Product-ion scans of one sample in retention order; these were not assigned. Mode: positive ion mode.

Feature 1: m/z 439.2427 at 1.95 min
{319.1938 100, 337.2049 26, 379.2155 18, 439.2476 8}

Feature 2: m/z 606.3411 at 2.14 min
{104.1064 4, 184.0723 16, 341.3037 6, 383.3307 6, 487.2513 4, 487.2771 21, 546.3510 100, 548.3696 5}

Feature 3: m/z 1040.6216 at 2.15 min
{508.3730 14, 509.3794 19, 510.3555 100, 1040.6288 23}

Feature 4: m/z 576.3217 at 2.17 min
{88.1125 23, 119.0847 7, 133.0633 2, 263.1251 3, 397.1986 4, 411.1748 1, 531.2705 18, 574.4835 1, 576.3209 100}

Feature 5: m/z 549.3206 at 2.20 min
{119.0862 39, 120.0892 15, 133.0646 8, 263.1271 9, 264.1311 8, 397.2009 5, 398.2036 12, 412.1817 6, 532.2760 100}

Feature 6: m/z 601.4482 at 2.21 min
{71.0601 5, 345.2100 100, 363.2146 7, 601.4523 29}

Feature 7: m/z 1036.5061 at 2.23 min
{397.2023 4, 524.3690 4, 531.2722 100, 547.3543 5, 548.2986 44, 1036.5092 32}

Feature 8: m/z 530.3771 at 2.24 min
{341.3048 18, 347.3128 6, 471.3039 34, 530.3775 100}

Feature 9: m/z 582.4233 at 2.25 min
{184.0728 33, 524.3696 100, 582.4224 14}

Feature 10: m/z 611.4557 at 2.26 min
{184.0725 26, 295.1933 67, 313.2042 31, 355.2116 8, 506.3696 5, 524.3691 100, 551.4336 70, 569.4313 8, 569.4589 6, 611.4498 8}

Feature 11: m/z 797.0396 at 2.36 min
{104.1083 5, 184.0732 6, 487.2766 18, 506.3592 7, 524.3694 79, 546.3502 100, 797.0356 71}

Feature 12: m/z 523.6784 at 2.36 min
{86.0984 5, 104.1085 25, 125.0002 6, 184.0739 100, 341.3046 8, 506.3602 47}

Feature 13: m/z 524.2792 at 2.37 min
{86.0982 6, 104.1082 21, 125.0003 11, 166.0630 6, 184.0733 62, 184.9626 6, 258.1102 12, 341.3050 23, 447.2863 11, 506.3578 100, 522.6937 15}

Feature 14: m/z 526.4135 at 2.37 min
{86.0980 6, 104.1085 29, 105.1115 11, 125.0003 7, 184.0737 100, 185.0767 52, 186.0779 36, 343.3107 8, 508.3655 79, 524.6951 8}

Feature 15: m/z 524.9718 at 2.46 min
{86.0978 6, 104.1080 25, 125.0000 9, 184.0732 100, 185.0760 8, 341.3042 7, 506.3592 34, 507.3625 15}

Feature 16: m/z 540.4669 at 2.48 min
{89.0607 12, 133.0861 25, 177.1123 11, 327.2015 100, 523.4210 20}

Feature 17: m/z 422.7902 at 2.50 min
{104.1087 8, 112.9921 6, 184.0744 29, 192.9578 12, 208.0067 5, 236.9803 4, 240.0999 16, 282.1648 6, 296.0549 9, 321.2090 14, 323.2247 28, 339.2205 11, 341.2364 7, 422.7918 100}

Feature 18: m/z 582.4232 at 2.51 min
{184.0730 11, 506.3584 6, 524.3702 100, 582.4230 11}

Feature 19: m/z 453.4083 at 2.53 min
{89.0607 18, 90.0645 5, 133.0859 28, 134.0894 8, 151.0962 6, 177.1122 8, 178.1147 5, 195.1242 5, 239.1488 100, 240.1528 82, 436.3731 64}

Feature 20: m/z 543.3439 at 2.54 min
{104.1073 8, 162.9512 2, 184.0751 2, 316.9485 1, 323.2314 2, 341.3015 4, 459.2130 2, 483.1837 1, 503.2392 2, 506.2939 3, 506.3560 13, 513.8074 4, 541.6094 1, 543.3454 100}

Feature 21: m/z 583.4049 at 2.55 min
{219.1745 100, 525.3724 16}

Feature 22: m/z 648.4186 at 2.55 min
{184.0726 22, 532.3016 1, 588.3281 2, 648.4233 100}

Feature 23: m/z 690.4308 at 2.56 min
{184.0733 21, 337.0243 2, 393.0845 9, 469.1213 7, 525.1797 22, 573.3668 2, 581.2457 37, 582.2518 2, 630.3599 2, 637.3027 19, 638.2856 2, 638.3223 2, 672.4634 2, 690.4368 100}

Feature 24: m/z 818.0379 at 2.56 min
{104.1078 5, 182.1890 3, 184.0739 4, 535.3378 5, 535.3727 5, 543.3527 2, 546.3502 8, 546.3825 5, 556.3676 6, 637.3021 5, 638.3312 1, 659.2735 4, 758.2235 1, 818.0283 100}

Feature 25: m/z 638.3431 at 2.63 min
{337.0242 8, 393.0859 7, 394.0902 6, 470.1198 5, 525.1786 12, 526.1843 27, 581.2435 17, 582.2465 100, 621.3091 7}

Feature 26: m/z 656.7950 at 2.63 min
{526.1815 5, 527.1854 11, 582.2449 13, 583.2476 46, 637.3039 5, 639.3097 100, 640.3138 5}

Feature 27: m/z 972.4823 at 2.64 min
{581.2416 21, 637.3027 100, 638.3128 11, 654.3299 41, 972.4796 18}

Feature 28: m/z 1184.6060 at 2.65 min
{397.2008 5, 531.2736 100, 548.2995 12, 637.3030 7, 1184.5951 44}

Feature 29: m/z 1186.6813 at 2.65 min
{531.2734 41, 532.2758 61, 533.2808 38, 548.2957 4, 549.3025 7, 550.3091 6, 550.3840 100, 868.5029 6}

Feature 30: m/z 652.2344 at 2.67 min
{184.0736 31, 579.2352 8, 581.2385 4, 635.2896 100, 637.3060 5}

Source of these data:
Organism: Rattus norvegicus
Material: plasma
Feeding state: Fast
Genotype: low capacity runner
Method: reversed phase LC-QTOF
Treatment: ad libitum feeding
Time: 52 weeks of diet
Data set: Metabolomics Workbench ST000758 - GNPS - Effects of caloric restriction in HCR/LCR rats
